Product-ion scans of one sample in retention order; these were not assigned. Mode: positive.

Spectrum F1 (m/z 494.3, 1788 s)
Peak m/z,Height
494.3,0.10
476.3,0.04
437.2,0.05
349.2,0.03
312.3,0.03
311.3,0.10
258.1,0.07
237.2,0.03
226.3,0.04
207.1,0.04
185.1,0.12
184.1,1.00
184.0,0.04
163.0,0.04
125.0,0.03
116.5,0.04
110.8,0.04
105.1,0.08
104.1,0.44
104.0,0.06
64.6,0.04
57.2,0.03

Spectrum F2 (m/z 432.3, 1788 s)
Peak m/z,Height
312.3,0.07
311.3,0.22
310.3,0.07
213.2,0.07
159.0,0.10
137.6,0.07
136.1,0.10
135.1,0.63
134.7,0.06
134.6,0.06
130.1,0.06
129.1,0.11
119.1,1.00
119.0,0.06
118.9,0.06
111.0,0.08
108.1,0.06
107.1,0.33
106.1,0.06
104.1,0.07
103.1,0.11
99.0,0.06

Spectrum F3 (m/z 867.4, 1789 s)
Peak m/z,Height
455.2,0.14
454.2,0.26
453.2,1.00

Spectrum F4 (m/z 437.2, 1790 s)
Peak m/z,Height
437.2,1.00
437.0,0.01
407.2,0.01
304.1,0.01
303.1,0.11
299.3,0.02
259.1,0.01
234.9,0.01
229.1,0.01
217.1,0.01
169.1,0.01
157.1,0.01
149.1,0.01
138.0,0.01
130.0,0.01

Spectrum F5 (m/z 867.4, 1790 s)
Peak m/z,Height
456.2,0.03
455.2,0.13
454.2,0.29
453.2,1.00

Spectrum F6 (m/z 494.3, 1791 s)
Peak m/z,Height
494.3,0.06
476.3,0.05
476.3,0.05
437.2,0.03
342.2,0.03
311.3,0.10
258.1,0.07
219.2,0.03
201.1,0.03
197.1,0.03
186.5,0.04
185.1,0.12
184.1,1.00
184.0,0.04
180.7,0.04
159.0,0.05
133.7,0.03
125.0,0.03
104.1,0.37
61.1,0.03

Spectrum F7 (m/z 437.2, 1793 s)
Peak m/z,Height
437.2,1.00
392.0,0.01
367.8,0.01
363.2,0.01
305.1,0.01
304.1,0.02
303.1,0.11
299.3,0.02
259.1,0.01
247.0,0.01
246.1,0.01
229.1,0.01
189.1,0.01
159.1,0.01
152.1,0.01
151.2,0.01
145.0,0.01
123.1,0.01
120.1,0.02
119.1,0.01
111.1,0.01

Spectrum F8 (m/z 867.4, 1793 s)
Peak m/z,Height
455.2,0.10
454.2,0.22
453.2,1.00

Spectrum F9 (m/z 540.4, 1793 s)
Peak m/z,Height
540.4,0.40
437.2,0.08
409.1,0.03
380.8,0.03
297.2,0.16
271.3,0.25
270.3,1.00
270.1,0.03
269.5,0.04
269.4,0.03
269.0,0.03
227.0,0.03
208.1,0.05
207.1,0.06
197.1,0.11
195.1,0.04
174.1,0.03
169.1,0.15
152.1,0.04
110.4,0.04

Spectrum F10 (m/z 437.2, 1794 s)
Peak m/z,Height
437.2,1.00
437.0,0.01
381.2,0.01
370.9,0.01
305.1,0.02
304.1,0.02
303.1,0.14
299.3,0.01
299.3,0.01
259.1,0.01
232.1,0.01
231.1,0.01
187.1,0.01
185.1,0.01
169.1,0.01
157.1,0.01
153.0,0.01
141.0,0.01
119.1,0.01
104.0,0.01
99.0,0.01
91.0,0.01

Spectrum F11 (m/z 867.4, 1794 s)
Peak m/z,Height
455.2,0.10
454.2,0.29
453.2,1.00

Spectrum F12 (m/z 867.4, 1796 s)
Peak m/z,Height
456.2,0.03
455.2,0.12
454.2,0.22
453.2,1.00

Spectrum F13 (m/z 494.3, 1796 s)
Peak m/z,Height
494.3,0.05
477.3,0.04
311.3,0.06
258.1,0.04
185.1,0.13
184.1,1.00
166.1,0.05
125.0,0.05
104.1,0.28

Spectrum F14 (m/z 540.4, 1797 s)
Peak m/z,Height
540.4,0.32
477.1,0.05
442.5,0.07
297.2,0.08
287.3,0.06
271.3,0.26
270.3,1.00
241.1,0.06
240.0,0.05
201.0,0.07
199.1,0.05
197.1,0.12
184.1,0.06
181.1,0.05
169.1,0.12
163.2,0.06
158.5,0.05
155.1,0.09
130.2,0.05
125.1,0.06
115.1,0.05
102.0,0.05

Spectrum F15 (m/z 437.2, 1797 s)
Peak m/z,Height
437.4,0.01
437.2,1.00
381.1,0.01
365.3,0.01
304.1,0.03
303.1,0.11
299.3,0.02
259.1,0.01
256.8,0.01
255.8,0.01
247.1,0.01
217.0,0.01
214.1,0.01
199.1,0.01
192.0,0.01
182.1,0.01
142.0,0.01
135.1,0.02
124.0,0.01
119.1,0.01
107.1,0.01
97.1,0.01

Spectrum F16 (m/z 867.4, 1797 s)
Peak m/z,Height
455.2,0.16
454.2,0.25
453.2,1.00

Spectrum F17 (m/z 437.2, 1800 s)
Peak m/z,Height
437.2,1.00
428.0,0.01
408.2,0.01
386.3,0.01
351.0,0.01
304.1,0.02
303.1,0.12
299.3,0.01
259.1,0.01
229.1,0.01
216.1,0.01
189.9,0.01
158.1,0.01
157.1,0.01
136.1,0.01
123.0,0.01
121.1,0.01
120.1,0.01
119.1,0.01
118.1,0.01
111.0,0.01
108.1,0.01

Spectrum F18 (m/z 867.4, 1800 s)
Peak m/z,Height
455.2,0.10
454.2,0.21
453.2,1.00

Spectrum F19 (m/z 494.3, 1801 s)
Peak m/z,Height
476.3,0.08
437.2,0.09
322.4,0.05
312.3,0.07
277.0,0.05
258.1,0.08
219.2,0.05
199.0,0.05
186.1,0.05
185.1,0.19
184.1,0.06
184.1,1.00
183.1,0.07
151.4,0.05
142.1,0.06
137.1,0.05
125.0,0.08
119.1,0.05
105.1,0.05
104.1,0.25
101.3,0.05
92.2,0.06

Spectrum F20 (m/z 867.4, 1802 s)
Peak m/z,Height
456.2,0.04
455.2,0.14
454.2,0.27
453.2,1.00

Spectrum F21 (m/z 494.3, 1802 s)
Peak m/z,Height
438.2,0.06
437.2,0.11
288.9,0.06
287.6,0.06
264.3,0.06
262.9,0.07
258.1,0.07
220.9,0.06
186.1,0.06
185.1,0.11
184.1,1.00
140.3,0.06
135.1,0.09
133.1,0.07
126.1,0.06
125.0,0.19
119.1,0.06
104.1,0.40
102.4,0.06
101.1,0.06
82.8,0.06
73.9,0.06

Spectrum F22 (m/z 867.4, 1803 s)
Peak m/z,Height
455.2,0.11
454.2,0.23
453.2,1.00

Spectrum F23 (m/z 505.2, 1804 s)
Peak m/z,Height
445.2,0.08
439.2,0.14
438.2,0.31
437.2,1.00
429.2,0.04
404.0,0.04
385.2,0.06
384.3,0.04
333.1,0.05
313.3,0.07
303.1,0.08
299.3,0.06
270.3,0.05
226.3,0.10
209.1,0.05
197.1,0.05
195.0,0.06
147.0,0.04
133.1,0.06
130.1,0.06
121.1,0.05

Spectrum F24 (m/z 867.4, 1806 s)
Peak m/z,Height
456.2,0.03
455.2,0.12
454.2,0.30
453.2,1.00

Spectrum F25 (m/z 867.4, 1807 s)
Peak m/z,Height
455.2,0.11
454.2,0.25
453.2,1.00

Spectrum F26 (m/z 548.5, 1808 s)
Peak m/z,Height
548.5,0.66
548.3,0.09
517.3,0.06
492.5,0.06
460.3,0.11
305.2,0.09
300.1,0.05
288.3,0.16
272.3,0.06
271.3,0.20
270.3,1.00
270.2,0.07
263.2,0.16
260.0,0.05
220.2,0.08
219.2,0.53
205.1,0.05
190.0,0.06
184.1,0.06
135.1,0.07
118.0,0.10
55.8,0.06

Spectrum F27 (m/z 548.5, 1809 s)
Peak m/z,Height
548.5,0.79
546.4,0.06
461.3,0.07
412.0,0.05
319.5,0.06
305.2,0.13
288.3,0.11
283.3,0.06
271.3,0.29
270.3,1.00
259.2,0.13
238.9,0.05
220.2,0.09
219.2,0.53
164.1,0.06
140.7,0.06
134.0,0.05
132.9,0.05
119.1,0.05
116.0,0.08
112.6,0.05
107.0,0.06

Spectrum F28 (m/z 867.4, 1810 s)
Peak m/z,Height
456.2,0.03
455.2,0.11
454.2,0.29
453.2,1.00

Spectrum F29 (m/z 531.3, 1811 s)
Peak m/z,Height
263.1,0.10
261.1,0.04
227.0,0.04
225.2,0.04
207.1,0.04
186.1,0.05
179.9,0.04
159.1,0.04
151.1,0.05
134.1,0.07
133.1,0.11
120.1,0.14
119.5,0.05
119.1,1.00
119.0,0.05
119.0,0.04
117.1,0.04
115.1,0.07
112.3,0.04
111.0,0.07
93.8,0.04
81.0,0.04

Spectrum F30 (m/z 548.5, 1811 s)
Peak m/z,Height
548.7,0.08
548.5,0.86
437.2,0.13
405.2,0.09
378.4,0.08
306.2,0.08
305.2,0.10
295.2,0.08
288.3,0.18
272.3,0.11
271.3,0.26
270.3,1.00
226.0,0.10
220.2,0.15
219.2,0.36
219.1,0.07
208.0,0.08
203.2,0.08
136.1,0.11
135.1,0.08
119.1,0.07
107.1,0.10

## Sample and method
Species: Homo sapiens
Acquired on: maXis
Sample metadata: clinical group: non-CF healthy; method: maXis instrument, HPLC; material: sputum
Project: CF sputum HPLC CF v non-CF maxis
